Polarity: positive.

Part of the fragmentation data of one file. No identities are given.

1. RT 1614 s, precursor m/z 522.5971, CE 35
Ion m/z | norm. int.
522.494 | 100

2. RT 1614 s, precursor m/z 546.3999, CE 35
Ion m/z | norm. int.
403.197 | 7
529.255 | 100
530.250 | 18

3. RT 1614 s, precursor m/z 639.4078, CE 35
Ion m/z | norm. int.
375.236 | 7
513.226 | 8
513.251 | 11
553.256 | 100
567.269 | 14

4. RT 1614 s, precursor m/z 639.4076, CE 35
Ion m/z | norm. int.
331.125 | 8
375.177 | 30
513.227 | 9
513.233 | 11
553.216 | 100
621.426 | 8

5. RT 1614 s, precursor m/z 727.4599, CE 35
Ion m/z | norm. int.
601.246 | 67
641.261 | 100
641.290 | 95

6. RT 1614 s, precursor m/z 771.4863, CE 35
Ion m/z | norm. int.
489.436 | 1
685.434 | 1
771.481 | 100

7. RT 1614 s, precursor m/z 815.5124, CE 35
Ion m/z | norm. int.
559.341 | 27
729.365 | 100
746.881 | 43

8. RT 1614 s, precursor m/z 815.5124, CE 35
Ion m/z | norm. int.
746.823 | 68
797.525 | 100

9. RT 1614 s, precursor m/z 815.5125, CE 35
Ion m/z | norm. int.
814.693 | 1
814.716 | 1
815.491 | 100

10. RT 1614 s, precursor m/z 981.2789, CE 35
Ion m/z | norm. int.
283.263 | 31
299.061 | 44
311.294 | 57
324.987 | 19
344.976 | 25
355.070 | 56
356.070 | 21
359.028 | 65
360.029 | 21
415.036 | 27
416.038 | 14
429.089 | 100
430.089 | 51
503.107 | 53
504.108 | 35
771.487 | 16
837.555 | 16
963.700 | 15

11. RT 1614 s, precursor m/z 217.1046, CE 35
Ion m/z | norm. int.
80.948 | 72
84.081 | 7
90.977 | 10
135.926 | 7
157.101 | 6
172.956 | 20
174.128 | 15
176.953 | 75
178.230 | 12
192.008 | 7
193.906 | 100
193.999 | 29
194.011 | 54
194.911 | 11
194.963 | 11
198.113 | 7
199.108 | 7
212.922 | 9

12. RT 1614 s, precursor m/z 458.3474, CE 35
Ion m/z | norm. int.
315.095 | 7
441.221 | 100
442.249 | 16

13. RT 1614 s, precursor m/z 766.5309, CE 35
Ion m/z | norm. int.
247.212 | 18
291.219 | 42
291.240 | 81
299.194 | 11
309.200 | 15
317.257 | 12
335.243 | 21
335.268 | 39
353.228 | 16
397.257 | 12
623.327 | 27
623.393 | 39
661.412 | 13
661.483 | 19
705.434 | 20
705.514 | 29
750.460 | 71
750.546 | 100

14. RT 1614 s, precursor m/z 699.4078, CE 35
Ion m/z | norm. int.
311.281 | 55
311.304 | 100
312.284 | 10
312.307 | 24
331.173 | 7
331.198 | 21
573.424 | 4
613.263 | 12
613.327 | 18
681.473 | 42
681.548 | 60
682.477 | 19
682.551 | 32

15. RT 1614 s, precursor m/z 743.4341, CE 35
Ion m/z | norm. int.
311.281 | 68
311.304 | 69
312.284 | 31
312.307 | 58
443.389 | 5
461.338 | 3
461.375 | 4
487.356 | 2
543.409 | 3
543.461 | 13
657.285 | 18
657.356 | 25
725.495 | 72
725.577 | 100
726.498 | 39
726.581 | 56

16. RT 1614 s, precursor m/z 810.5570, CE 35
Ion m/z | norm. int.
247.212 | 16
291.220 | 42
291.240 | 82
309.200 | 16
317.257 | 13
335.243 | 21
335.269 | 38
353.228 | 17
397.257 | 14
441.285 | 12
630.647 | 17
667.350 | 25
667.422 | 35
705.513 | 17
749.457 | 19
749.543 | 27
794.482 | 71
794.576 | 100

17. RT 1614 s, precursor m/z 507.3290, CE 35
Ion m/z | norm. int.
155.070 | 16
171.066 | 21
183.103 | 5
199.098 | 10
215.094 | 7
227.131 | 7
243.111 | 20
243.126 | 43
259.105 | 7
259.122 | 15
287.134 | 9
287.155 | 17
381.170 | 8
382.205 | 7
421.235 | 100
422.241 | 8
435.213 | 7
435.251 | 11

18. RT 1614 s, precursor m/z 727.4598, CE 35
Ion m/z | norm. int.
727.413 | 100

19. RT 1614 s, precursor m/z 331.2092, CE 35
Ion m/z | norm. int.
155.068 | 6
171.062 | 6
240.268 | 6
243.120 | 9
248.863 | 9
262.922 | 8
266.873 | 7
273.167 | 8
285.903 | 7
287.147 | 53
289.889 | 100
290.853 | 12
290.888 | 19
307.900 | 43
308.865 | 8
308.900 | 7
314.084 | 16
331.209 | 18

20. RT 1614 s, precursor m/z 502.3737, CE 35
Ion m/z | norm. int.
485.278 | 100
486.236 | 34

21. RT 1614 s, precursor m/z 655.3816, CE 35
Ion m/z | norm. int.
178.231 | 2
311.280 | 55
311.304 | 100
312.284 | 15
312.307 | 27
529.346 | 6
529.396 | 12
569.241 | 6
569.297 | 16
570.300 | 3
637.451 | 55
637.518 | 77
638.455 | 28
638.522 | 43

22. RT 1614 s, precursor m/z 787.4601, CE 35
Ion m/z | norm. int.
311.281 | 23
311.303 | 63
701.307 | 67
701.385 | 100

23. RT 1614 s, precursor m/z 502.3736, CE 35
Ion m/z | norm. int.
485.281 | 100
486.246 | 18

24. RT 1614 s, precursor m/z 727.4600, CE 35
Ion m/z | norm. int.
641.303 | 100

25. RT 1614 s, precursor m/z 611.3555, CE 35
Ion m/z | norm. int.
268.985 | 4
283.270 | 6
284.998 | 6
285.018 | 17
286.018 | 9
299.070 | 5
311.303 | 5
325.065 | 6
355.053 | 53
355.081 | 91
356.054 | 59
356.082 | 100
357.051 | 27
357.080 | 44
485.322 | 6
485.367 | 14
525.218 | 4
525.268 | 10

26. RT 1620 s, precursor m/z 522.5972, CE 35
Ion m/z | norm. int.
522.556 | 100

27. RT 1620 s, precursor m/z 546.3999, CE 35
Ion m/z | norm. int.
403.159 | 7
529.269 | 100
530.241 | 19

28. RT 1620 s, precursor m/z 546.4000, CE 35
Ion m/z | norm. int.
335.210 | 3
403.206 | 2
529.264 | 100
530.233 | 19

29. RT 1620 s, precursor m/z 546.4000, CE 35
Ion m/z | norm. int.
403.148 | 9
529.301 | 100
530.231 | 20

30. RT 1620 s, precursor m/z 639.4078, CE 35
Ion m/z | norm. int.
375.207 | 10
419.227 | 11
513.260 | 9
513.305 | 9
553.252 | 100

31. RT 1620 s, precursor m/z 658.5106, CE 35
Ion m/z | norm. int.
227.201 | 37
228.204 | 3
291.193 | 9
309.190 | 2
353.217 | 2
359.279 | 3
360.210 | 2
371.228 | 4
415.253 | 6
459.280 | 100
460.283 | 11
485.348 | 3
486.350 | 7
515.359 | 4
529.374 | 3
590.724 | 3
641.444 | 37
642.448 | 6

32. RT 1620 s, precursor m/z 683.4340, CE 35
Ion m/z | norm. int.
340.946 | 14
340.978 | 17
429.067 | 18
429.112 | 27
597.259 | 100

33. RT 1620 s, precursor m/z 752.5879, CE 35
Ion m/z | norm. int.
227.206 | 100
228.195 | 4
228.209 | 8
271.234 | 3
359.291 | 2
735.443 | 5
735.525 | 8

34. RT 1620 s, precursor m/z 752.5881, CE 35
Ion m/z | norm. int.
227.191 | 100
228.195 | 7
228.209 | 15
271.216 | 3
271.234 | 4
277.223 | 3
359.291 | 5
706.519 | 3
735.443 | 11
735.526 | 16
736.447 | 3
736.527 | 4

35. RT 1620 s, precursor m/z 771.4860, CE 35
Ion m/z | norm. int.
634.865 | 1
685.357 | 1
771.485 | 100

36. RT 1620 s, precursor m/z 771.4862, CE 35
Ion m/z | norm. int.
685.358 | 100

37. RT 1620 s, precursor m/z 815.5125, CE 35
Ion m/z | norm. int.
814.713 | 1
814.800 | 1
815.486 | 100

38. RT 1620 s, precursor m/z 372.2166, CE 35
Ion m/z | norm. int.
133.086 | 9
177.112 | 6
220.934 | 4
228.131 | 5
232.986 | 5
262.125 | 6
283.263 | 5
304.895 | 6
313.198 | 36
327.201 | 100
328.206 | 13
350.203 | 38
350.704 | 15
355.070 | 7
355.196 | 35
356.070 | 37
356.200 | 5
357.068 | 23

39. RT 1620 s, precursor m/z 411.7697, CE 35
Ion m/z | norm. int.
271.154 | 9
317.179 | 2
319.194 | 95
320.198 | 8
321.210 | 6
337.205 | 57
338.208 | 5
339.221 | 6
343.194 | 3
345.210 | 100
346.213 | 19
360.221 | 8
363.221 | 6
386.237 | 4
403.298 | 3

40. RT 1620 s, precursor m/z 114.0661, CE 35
Ion m/z | norm. int.
86.042 | 100

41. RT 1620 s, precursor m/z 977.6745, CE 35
Ion m/z | norm. int.
977.673 | 100

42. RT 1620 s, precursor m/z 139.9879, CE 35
Ion m/z | norm. int.
98.924 | 100

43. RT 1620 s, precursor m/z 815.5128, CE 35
Ion m/z | norm. int.
375.199 | 1
463.251 | 1
479.246 | 1
523.272 | 1
551.304 | 2
567.299 | 1
595.329 | 1
689.372 | 1
729.403 | 10
743.418 | 1
815.513 | 100

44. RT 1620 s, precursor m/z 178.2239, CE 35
Ion m/z | norm. int.
89.060 | 4
109.969 | 6
119.086 | 4
136.112 | 3
137.923 | 15
137.964 | 100
137.985 | 4
150.091 | 2
155.000 | 14
155.975 | 76

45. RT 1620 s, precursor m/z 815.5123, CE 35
Ion m/z | norm. int.
551.326 | 27
729.357 | 68
729.440 | 100

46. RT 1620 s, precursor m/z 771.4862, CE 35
Ion m/z | norm. int.
771.427 | 100
771.431 | 36

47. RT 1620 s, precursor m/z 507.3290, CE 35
Ion m/z | norm. int.
155.070 | 18
171.066 | 23
199.098 | 11
215.094 | 7
227.131 | 7
243.110 | 23
243.126 | 48
259.104 | 8
259.122 | 16
287.134 | 10
287.155 | 19
381.170 | 37
382.205 | 10
421.235 | 100
422.204 | 6
422.241 | 10
435.213 | 7
435.251 | 12

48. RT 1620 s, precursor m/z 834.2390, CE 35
Ion m/z | norm. int.
268.978 | 15
285.010 | 22
286.010 | 9
299.062 | 28
300.062 | 12
301.059 | 8
355.070 | 100
356.070 | 63
357.067 | 52
359.028 | 9
429.089 | 11
430.089 | 9
431.086 | 10
503.106 | 8
504.108 | 9
505.106 | 11
635.384 | 46
662.455 | 9

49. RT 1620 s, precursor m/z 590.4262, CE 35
Ion m/z | norm. int.
235.139 | 5
255.166 | 5
291.219 | 19
291.240 | 36
292.243 | 5
317.257 | 4
335.243 | 8
335.269 | 15
359.218 | 4
447.236 | 7
447.276 | 20
448.239 | 5
448.279 | 8
485.322 | 6
485.367 | 9
529.344 | 6
529.396 | 9
574.428 | 100

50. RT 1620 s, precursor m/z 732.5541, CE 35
Ion m/z | norm. int.
309.191 | 3
459.280 | 5
478.329 | 6
496.340 | 6
503.306 | 6
547.332 | 100
548.336 | 14
573.399 | 4
574.402 | 11
575.405 | 4
586.527 | 6
587.539 | 4
588.419 | 9
607.505 | 16
608.509 | 32
609.525 | 8
713.594 | 4
715.513 | 3

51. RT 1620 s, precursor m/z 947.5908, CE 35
Ion m/z | norm. int.
595.330 | 1
683.381 | 1
861.481 | 4
947.590 | 100

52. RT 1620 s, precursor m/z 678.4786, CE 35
Ion m/z | norm. int.
235.139 | 11
247.212 | 20
255.166 | 11
291.220 | 51
291.240 | 100
292.243 | 12
299.194 | 12
309.200 | 16
317.257 | 13
335.243 | 28
335.269 | 53
353.228 | 15
535.282 | 48
535.334 | 74
573.367 | 20
573.425 | 30
617.390 | 27
617.454 | 41

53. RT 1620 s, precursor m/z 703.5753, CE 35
Ion m/z | norm. int.
227.201 | 20
228.204 | 10
333.204 | 16
334.207 | 13
335.219 | 100
336.223 | 10
364.261 | 5
369.352 | 7
478.329 | 6
503.306 | 64
504.309 | 42
505.311 | 5
645.306 | 7
661.453 | 9
685.469 | 5
685.566 | 47
686.473 | 11
686.571 | 7

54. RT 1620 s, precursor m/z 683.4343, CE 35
Ion m/z | norm. int.
340.945 | 100

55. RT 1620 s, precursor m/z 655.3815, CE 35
Ion m/z | norm. int.
262.841 | 3
300.359 | 3
302.053 | 3
303.128 | 9
325.962 | 3
383.651 | 3
385.113 | 3
444.207 | 4
468.980 | 3
484.263 | 3
529.346 | 17
529.396 | 80
550.903 | 3
567.300 | 3
569.240 | 71
569.296 | 100
570.300 | 15
611.370 | 11

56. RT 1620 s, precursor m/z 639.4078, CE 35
Ion m/z | norm. int.
287.208 | 9
375.170 | 12
513.242 | 18
553.215 | 100
553.250 | 14

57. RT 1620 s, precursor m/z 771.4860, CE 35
Ion m/z | norm. int.
685.340 | 100

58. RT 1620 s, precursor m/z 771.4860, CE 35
Ion m/z | norm. int.
515.301 | 100

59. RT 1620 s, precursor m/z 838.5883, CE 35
Ion m/z | norm. int.
247.206 | 10
291.232 | 50
292.235 | 8
299.186 | 6
309.191 | 8
317.248 | 8
335.258 | 20
353.217 | 9
397.244 | 6
557.379 | 16
583.398 | 19
597.486 | 6
599.502 | 7
667.390 | 12
771.486 | 35
793.531 | 100
794.534 | 40
838.577 | 59

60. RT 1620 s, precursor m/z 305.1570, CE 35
Ion m/z | norm. int.
136.048 | 9
173.043 | 12
182.117 | 26
209.978 | 42
212.237 | 18
232.994 | 8
233.990 | 32
236.907 | 28
237.973 | 74
249.971 | 15
255.984 | 17
259.955 | 63
261.131 | 12
261.971 | 11
278.016 | 9
283.030 | 14
287.127 | 100
305.157 | 49

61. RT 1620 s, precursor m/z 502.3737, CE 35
Ion m/z | norm. int.
281.059 | 4
291.220 | 4
291.240 | 8
291.974 | 3
299.049 | 6
299.070 | 10
335.269 | 3
359.218 | 11
360.193 | 5
360.222 | 9
415.016 | 4
415.052 | 6
486.370 | 100
486.405 | 6

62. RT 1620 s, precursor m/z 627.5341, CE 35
Ion m/z | norm. int.
203.184 | 4
269.215 | 4
269.234 | 8
339.300 | 3
341.289 | 100
342.293 | 12
342.319 | 22
343.274 | 3
359.190 | 2
359.218 | 4
395.296 | 3
395.329 | 4
415.233 | 3
415.269 | 6
485.321 | 12
485.366 | 18
611.445 | 3
611.513 | 6

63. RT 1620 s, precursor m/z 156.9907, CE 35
Ion m/z | norm. int.
111.056 | 3
114.981 | 4
115.964 | 100
133.975 | 10
156.992 | 9

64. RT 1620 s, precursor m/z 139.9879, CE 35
Ion m/z | norm. int.
96.117 | 2
98.893 | 100

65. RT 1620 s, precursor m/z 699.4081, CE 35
Ion m/z | norm. int.
283.263 | 8
311.294 | 30
312.298 | 7
419.225 | 5
420.228 | 6
447.258 | 7
529.373 | 18
558.297 | 8
573.399 | 62
574.404 | 7
598.328 | 23
599.332 | 7
613.298 | 12
655.374 | 7
681.418 | 16
681.515 | 11
682.518 | 7
699.407 | 100

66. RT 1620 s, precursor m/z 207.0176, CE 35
Ion m/z | norm. int.
115.967 | 8
124.962 | 2
156.995 | 7
165.995 | 100
166.999 | 3

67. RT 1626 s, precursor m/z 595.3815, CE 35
Ion m/z | norm. int.
199.098 | 9
243.110 | 8
243.126 | 18
271.159 | 11
287.155 | 9
315.187 | 7
331.158 | 16
331.183 | 30
347.179 | 11
375.181 | 7
375.212 | 12
469.216 | 29
469.259 | 58
509.245 | 7
509.293 | 100
510.299 | 6
523.259 | 7
523.310 | 11

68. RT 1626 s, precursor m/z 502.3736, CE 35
Ion m/z | norm. int.
484.330 | 4
485.219 | 100
486.228 | 18

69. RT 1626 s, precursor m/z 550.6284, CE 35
Ion m/z | norm. int.
550.568 | 100

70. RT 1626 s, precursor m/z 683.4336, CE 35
Ion m/z | norm. int.
340.992 | 72
355.043 | 27
428.996 | 22
429.040 | 36
597.280 | 100

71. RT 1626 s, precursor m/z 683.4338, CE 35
Ion m/z | norm. int.
271.159 | 8
331.183 | 13
341.029 | 13
355.053 | 9
355.081 | 15
359.011 | 19
359.040 | 32
419.204 | 16
419.241 | 24
429.067 | 45
429.104 | 74
435.236 | 9
463.269 | 8
557.262 | 18
557.317 | 25
597.290 | 70
597.352 | 100
611.369 | 9

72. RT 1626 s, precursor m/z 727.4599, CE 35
Ion m/z | norm. int.
641.271 | 98
641.304 | 100
642.280 | 89
659.810 | 64

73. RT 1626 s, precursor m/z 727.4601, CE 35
Ion m/z | norm. int.
641.311 | 100
641.351 | 84
655.281 | 95
658.810 | 88

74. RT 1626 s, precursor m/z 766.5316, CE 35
Ion m/z | norm. int.
291.232 | 6
292.235 | 6
293.238 | 3
311.295 | 12
335.258 | 3
336.262 | 3
337.263 | 2
415.254 | 2
487.378 | 3
505.262 | 2
625.370 | 6
683.361 | 10
707.485 | 4
709.450 | 5
751.511 | 100
752.513 | 49
753.515 | 3
